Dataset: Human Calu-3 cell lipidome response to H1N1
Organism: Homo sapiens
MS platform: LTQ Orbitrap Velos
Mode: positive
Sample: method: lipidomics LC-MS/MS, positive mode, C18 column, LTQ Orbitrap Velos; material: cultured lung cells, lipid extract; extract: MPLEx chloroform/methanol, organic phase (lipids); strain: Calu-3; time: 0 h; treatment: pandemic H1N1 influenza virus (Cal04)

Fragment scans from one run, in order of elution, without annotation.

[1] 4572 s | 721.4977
MZ  abundance
712.9695  74
706.8099  71
706.0509  48
705.2947  56
704.6101  222
703.6504  581
702.8846  144
701.3737  42
700.6876  40
697.6477  48
685.5657  147
680.4752  59
677.3861  38
665.4282  87
663.5802  55
662.8289  94
661.4124  220
653.6836  35
647.4348  65
626.4426  34
621.7399  58
607.7146  54
606.5486  41
595.5884  140
594.3950  63
580.5782  45
579.6680  73
547.4204  50
537.4945  37
533.4878  58
527.3665  46
454.4482  49
430.4983  35
393.4367  41
184.9256  149
183.9764  999

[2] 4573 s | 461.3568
MZ  abundance
453.3864  52
452.4110  104
444.4399  207
443.4723  999
432.7734  35
426.3427  74
425.3167  70
420.3792  38
419.3780  119
418.2444  42
417.3046  66
405.2894  88
403.3242  350
402.2060  75
401.2385  283
387.1632  76
374.4294  37
361.3037  79
358.7769  52
347.2235  33
343.3683  35
339.3062  40
330.2504  40
329.2457  31
312.2777  37
307.1446  205
303.2195  244
301.3016  80
289.1991  259
279.1820  28
233.1941  39
195.1801  61
191.0927  36
183.1270  28
155.1587  116
141.1715  141

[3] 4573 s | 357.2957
MZ  abundance
339.2588  74
332.9305  161
315.1635  93
288.0035  60
287.0036  309
279.2680  58
272.9957  54
272.9122  116
267.0031  63
263.0166  81
245.7665  56
244.8697  54
224.9735  103
199.1447  58
191.1016  80
164.1591  60
151.1234  54
127.1511  53
121.0994  91
115.0374  999
109.0997  100
94.0451  55

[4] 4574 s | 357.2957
MZ  abundance
348.8650  107
340.3160  127
339.1771  639
329.2005  28
325.2199  30
321.1836  57
315.1638  95
311.3420  54
301.1805  36
299.2206  32
298.1577  28
297.2552  135
287.1021  34
283.2484  80
269.1107  48
247.2241  37
245.0592  999
228.2350  21
227.2101  167
217.0851  23
210.9963  26
132.9829  168
114.9931  324
113.0627  113

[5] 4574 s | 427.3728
MZ  abundance
409.2683  29
394.2537  23
335.1628  25
324.3191  31
312.9169  100
300.9489  25
269.2086  67
234.1100  39
207.9597  24
203.1244  62
185.1145  119
150.0473  22
147.0633  70
139.1101  35
137.1062  38
135.9638  24
129.0529  646
121.0995  30
111.0426  999
101.0584  479
95.0847  34

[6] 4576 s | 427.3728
MZ  abundance
410.2659  97
409.2820  138
369.2493  56
367.2269  74
315.2261  73
297.3168  24
287.1472  245
269.1419  999
185.1235  38
128.9656  112
111.0741  26

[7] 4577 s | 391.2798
MZ  abundance
373.2488  54
279.1422  999
260.9731  224
166.9748  188
148.9822  877
113.1049  287

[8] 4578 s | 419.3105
MZ  abundance
419.3140  219
365.1334  42
361.1677  72
320.3653  42
250.0595  36
224.9732  47
204.7787  34
157.0954  38
149.0212  999
135.0784  215
133.9890  37
123.1168  50
123.0804  58
117.0688  51
115.0465  36
109.0998  86
95.0842  56

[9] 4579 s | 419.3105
MZ  abundance
410.7594  34
402.3034  87
401.3948  280
384.3667  28
383.3622  42
362.1141  27
361.1461  29
360.1737  34
359.1160  56
293.0728  356
289.1919  49
275.0230  999
261.2530  37
148.9638  125
127.0862  419
85.0548  101
71.0933  30

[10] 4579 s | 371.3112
MZ  abundance
371.3069  163
355.0647  160
353.3105  31
353.2824  32
310.9912  57
310.2805  30
299.0551  30
285.0056  306
268.9466  105
268.2596  145
266.9962  69
253.2209  26
251.8982  23
224.9746  34
195.0328  999
192.8931  48
173.1422  27
159.8218  25
149.1299  42
147.0631  115
144.9928  25
133.0839  183
129.0528  501
122.0548  30
116.9663  179
111.0424  645
109.1009  38
106.8552  35
106.0847  102
101.0583  268
95.0846  36

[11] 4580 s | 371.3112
MZ  abundance
355.0441  544
354.2223  60
353.2482  200
335.2745  21
329.0514  39
314.0761  29
313.2698  30
311.1340  60
268.1594  44
259.1209  999
241.2100  293
146.9583  226
128.9942  222
111.0786  35

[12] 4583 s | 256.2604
MZ  abundance
239.2224  347
238.1830  999
228.1378  55
221.2188  62
220.0698  51
214.0782  67
213.1168  58
212.0631  61
211.1628  54
210.2405  84
199.0878  24
198.1608  187
197.1294  50
196.1684  305
195.1655  27
186.1579  38
183.0798  26
181.0514  43
179.1599  22
168.0984  33
156.0847  21
149.1660  27
138.1421  48
137.0711  52

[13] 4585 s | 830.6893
MZ  abundance
813.6331  27
812.7915  23
183.9966  999

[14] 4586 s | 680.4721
MZ  abundance
672.1090  41
671.4457  27
663.4474  999
662.4086  819
659.0529  32
652.4944  27
645.3759  100
635.3839  34
627.6466  34
625.6675  61
624.5196  404
623.6407  79
622.3779  195
620.4180  130
619.5369  39
612.9392  40
609.4490  27
608.5125  40
607.8860  61
605.8704  29
604.5704  65
602.4318  42
596.8060  41
582.8047  40
568.3913  54
564.5473  41
560.5302  29
542.3997  41
535.3582  28
526.4634  41
519.4532  29
513.1246  40
424.2967  46
382.4594  31
379.3378  35
364.4379  32

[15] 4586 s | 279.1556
MZ  abundance
261.2506  90
261.2158  191
261.1578  213
243.2063  82
233.1473  84
233.1131  112
224.9743  77
222.9729  162
219.0368  239
218.9044  133
205.9717  161
201.0418  139
159.1142  75
149.0210  999
147.1147  112
139.1100  83
137.0939  120
135.1149  125
133.0993  104
130.0846  143
123.1152  125
123.0904  82
123.0787  85
121.0996  164
116.9663  107
109.0996  222
107.0841  77
95.0844  191
93.0688  100

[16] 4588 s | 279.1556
MZ  abundance
262.0682  98
261.1521  999
251.1255  95
237.1770  101
235.9819  85
233.0743  277
223.2752  60
221.2138  104
219.1494  136
209.0723  58
205.0293  681
194.9421  38
191.1678  60
189.1154  56
181.1227  31
173.1955  31
169.2057  57
167.0537  157
149.0781  151
145.0129  22
133.0337  69
129.9433  20
111.0399  22
109.9529  21

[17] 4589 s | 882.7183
MZ  abundance
866.2223  56
865.5764  183
864.6664  257
863.9620  96
851.8094  59
851.0461  74
848.1895  119
840.9044  51
838.5878  97
826.2854  69
824.7529  280
823.7626  187
822.4841  356
811.8002  78
800.5334  51
797.6840  142
770.5989  357
753.2745  56
731.6951  60
699.5326  74
644.6960  68
627.8309  97
626.6149  101
614.6759  78
600.5884  175
595.6550  90
580.6747  76
527.5222  55
508.3658  69
506.6116  47
503.1401  72
478.5182  55
408.3904  50
319.1650  64
185.0152  127
184.0081  999

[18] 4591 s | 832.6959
MZ  abundance
816.7880  77
815.6888  174
814.5720  317
804.8243  33
802.7113  63
797.2229  33
794.9093  41
790.2075  110
789.0547  73
772.7097  106
772.0713  45
756.5653  35
750.6698  52
748.4534  31
745.5480  32
730.9045  33
706.5997  32
705.6722  61
698.7936  57
652.5560  37
594.7999  35
577.0829  81
561.6705  44
503.2121  66
499.3428  35
459.4982  47
429.1967  67
427.7725  33
355.1496  260
341.3943  33
312.3169  43
299.1533  33
233.0113  37
186.1075  88
185.1457  190
184.0223  999

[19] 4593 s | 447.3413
MZ  abundance
430.2823  47
429.4745  175
428.7242  33
389.0917  45
387.1676  54
307.1667  303
289.1427  999
149.0767  41
141.0956  594

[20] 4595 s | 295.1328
MZ  abundance
278.1756  215
277.2199  999
267.3165  66
263.2006  47
260.2139  21
259.2499  140
253.2535  107
252.2607  27
251.0980  72
249.1357  77
238.1252  48
237.1803  216
236.1218  33
235.0960  182
233.2575  36
232.1391  20
226.1023  39
221.1715  31
219.2525  30
217.2681  31
209.1732  28
207.1286  68
203.2387  32
201.2042  85
195.1008  34
183.1390  21
181.1504  26
179.0921  28
177.1179  25
175.1250  25
171.1237  26
159.1226  23
155.1857  31
151.1955  31
139.1837  33
125.0353  25

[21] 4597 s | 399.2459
MZ  abundance
381.2772  149
339.1105  35
299.1370  999
273.1633  38
255.1148  142
199.0204  151

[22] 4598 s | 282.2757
MZ  abundance
265.2805  999
264.2545  142
247.1579  475
240.1352  32
239.1889  23
236.1303  52
226.2237  55
222.1782  63
191.2106  27
164.8572  32
156.0629  30
151.0703  29
149.0835  25
137.1210  27

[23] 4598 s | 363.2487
MZ  abundance
345.9770  50
345.3087  67
345.2132  109
345.1638  57
341.2177  49
307.1050  250
305.0372  791
302.9715  218
266.9979  943
266.0027  74
264.9943  175
262.9907  487
251.0430  215
242.9412  999
224.9732  123
223.9774  72
222.9712  151
220.9448  313
207.9677  82
205.9628  110
181.0207  65
179.1489  54
149.1306  88
149.0213  647
133.0842  128
123.1148  104
123.0784  56
121.0990  66
109.0999  57
95.0843  112

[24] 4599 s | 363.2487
MZ  abundance
346.0978  154
345.1802  451
335.2625  22
334.1390  23
331.2289  26
327.2094  41
322.2404  48
321.2568  76
319.9423  32
319.1761  37
317.1852  33
307.1734  59
306.1344  41
305.1118  278
303.9937  47
303.0844  364
302.3476  33
301.2788  46
265.2090  217
257.1561  34
252.2541  44
251.0881  22
247.0366  999
241.2132  29
195.1201  98
180.0371  22
148.9622  176
99.0768  236

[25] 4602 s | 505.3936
MZ  abundance
497.5858  54
496.6777  86
488.3051  593
487.4067  999
477.7427  50
473.2613  73
469.4138  61
464.4815  63
459.3154  33
448.2034  72
447.2632  298
445.2193  286
441.4683  36
435.4633  47
431.2660  47
429.3009  91
428.2455  32
427.3091  46
411.4448  58
409.3610  40
407.3700  46
403.1895  35
391.2919  49
375.7162  41
373.3583  79
361.2338  48
355.1837  38
347.3400  49
343.2689  48
323.3536  32
305.2933  37
244.2267  40
234.9036  42
227.0693  41
195.2123  37
123.0942  58

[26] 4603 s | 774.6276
MZ  abundance
757.8071  79
756.6459  186
732.3960  24
731.5826  115
669.6344  25
397.3322  25
184.0247  999

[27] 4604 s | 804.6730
MZ  abundance
795.9838  47
787.7482  152
786.6886  66
780.7704  33
776.5712  29
769.2073  30
755.4792  24
748.0641  31
744.5226  49
664.5220  57
621.7233  26
618.4848  34
605.6978  53
598.5120  26
591.4414  141
566.6620  24
548.9254  21
534.4688  21
309.2114  32
306.2641  21
271.2318  27
184.0039  999

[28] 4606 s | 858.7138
MZ  abundance
847.3691  52
842.4117  32
841.7008  583
840.9270  164
840.2008  79
834.9431  45
830.3833  24
821.8636  24
820.1085  22
800.6096  72
798.6265  53
771.3198  22
751.0834  29
746.7748  26
717.8464  82
715.5520  37
696.5989  25
675.7697  38
673.4407  40
641.3756  31
590.7351  30
513.4276  40
488.9772  40
452.4579  28
225.0966  22
185.0295  109
184.0765  999

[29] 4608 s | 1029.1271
MZ  abundance
1020.0702  377
1012.5060  200
1011.8583  999
1010.8311  422
1006.9860  122
998.7097  110
997.5393  83
993.1415  86
978.6992  156
971.0923  102
969.5692  108
968.6371  193
966.0812  257
951.9271  104
941.2568  202
918.0660  179
897.8567  133
855.1199  107
844.6149  104
840.9430  145
812.8434  141
771.3478  87
737.5946  97
728.0156  113
688.9365  95
685.5320  146
644.2915  103
622.4196  123
576.4285  109
464.4590  136
453.2160  88
452.5393  101
441.4203  119
426.0580  153
389.3329  89
351.3342  113

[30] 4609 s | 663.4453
MZ  abundance
607.3817  183
551.3200  686
495.2587  999
439.1968  135

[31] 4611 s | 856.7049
MZ  abundance
839.6207  43
838.4617  72
592.6110  21
183.9836  999

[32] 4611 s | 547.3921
MZ  abundance
305.1338  999
292.2309  45
291.2278  25
263.0147  102
193.0102  135
133.0840  95
121.0631  20
109.0995  21

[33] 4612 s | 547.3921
MZ  abundance
538.2158  27
530.3785  392
529.3950  154
528.5284  23
489.3597  45
488.7410  27
487.4390  56
471.2842  24
435.2704  561
433.9072  21
417.3135  69
323.1488  179
305.0799  999

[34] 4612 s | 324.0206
MZ  abundance
264.9836  999
263.9998  397
222.9735  402

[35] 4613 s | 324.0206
MZ  abundance
307.2788  83
306.2647  281
305.3060  64
282.2431  60
279.1982  34
278.2329  42
268.1567  36
266.2245  45
264.9760  417
263.9652  999
239.1558  22
165.1937  44

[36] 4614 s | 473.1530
MZ  abundance
464.9525  26
442.0186  25
441.4847  23
417.2132  802
399.1974  32
363.1712  36
361.1510  459
330.8585  26
320.9609  35
305.0906  52
266.9795  33
246.8105  21
237.0795  357
207.9586  30
207.0972  42
205.9627  39
195.0331  999
122.8787  21
118.0347  24
116.9664  150
103.0739  67
95.0840  26

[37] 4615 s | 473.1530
MZ  abundance
464.3529  46
457.2309  24
456.1774  105
455.2774  501
454.3404  69
445.2618  46
438.3641  44
437.3852  69
432.0718  40
431.3453  21
430.3196  33
429.2178  26
427.3569  90
424.0084  86
418.1707  56
417.2537  999
416.2842  29
415.2482  99
414.5016  68
413.2167  134
409.2338  30
399.4440  37
397.3466  35
370.8104  50
362.6503  24
361.1425  45
329.3436  26
325.1157  23
307.3800  24
297.1984  36
237.0317  966
217.0161  32
209.1981  42
207.2259  30
195.0803  60
177.1790  21

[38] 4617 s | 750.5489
MZ  abundance
400.9914  378
399.9910  196
398.9893  158
387.2839  53
361.2679  33
316.8988  51
315.9012  23
186.0749  45
185.0745  196
184.0706  999

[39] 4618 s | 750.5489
MZ  abundance
742.2654  82
734.3973  96
733.6265  297
732.7312  728
731.8693  378
720.8119  66
714.0538  78
708.6526  154
707.5847  179
705.6405  123
704.7952  109
697.5110  156
694.5992  106
693.7095  131
692.9457  954
692.1461  999
691.2301  135
690.1997  361
684.9374  79
674.4546  66
665.1753  77
663.5879  85
644.5041  100
635.6134  155
634.4001  128
609.6516  164
544.4043  78
538.6274  69
527.7524  69
493.4599  85
390.3597  507
387.4126  64
364.3691  706
361.2852  248
185.1120  73
184.0342  801

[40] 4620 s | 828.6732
MZ  abundance
815.4812  44
812.5461  99
811.6973  238
810.7300  280
801.4463  172
798.2976  55
797.4044  26
796.4072  27
793.9219  58
790.6381  29
789.1508  50
783.3748  35
773.2263  26
770.8473  41
769.9359  67
769.0908  22
766.7004  50
757.9857  21
752.3611  50
745.7456  42
710.6201  32
697.8439  25
696.4100  37
687.8704  104
666.6680  37
661.4921  33
645.5941  33
643.8991  31
642.4242  35
586.5891  40
572.6652  86
560.4578  62
531.3948  21
393.0399  27
185.1456  81
184.0303  999
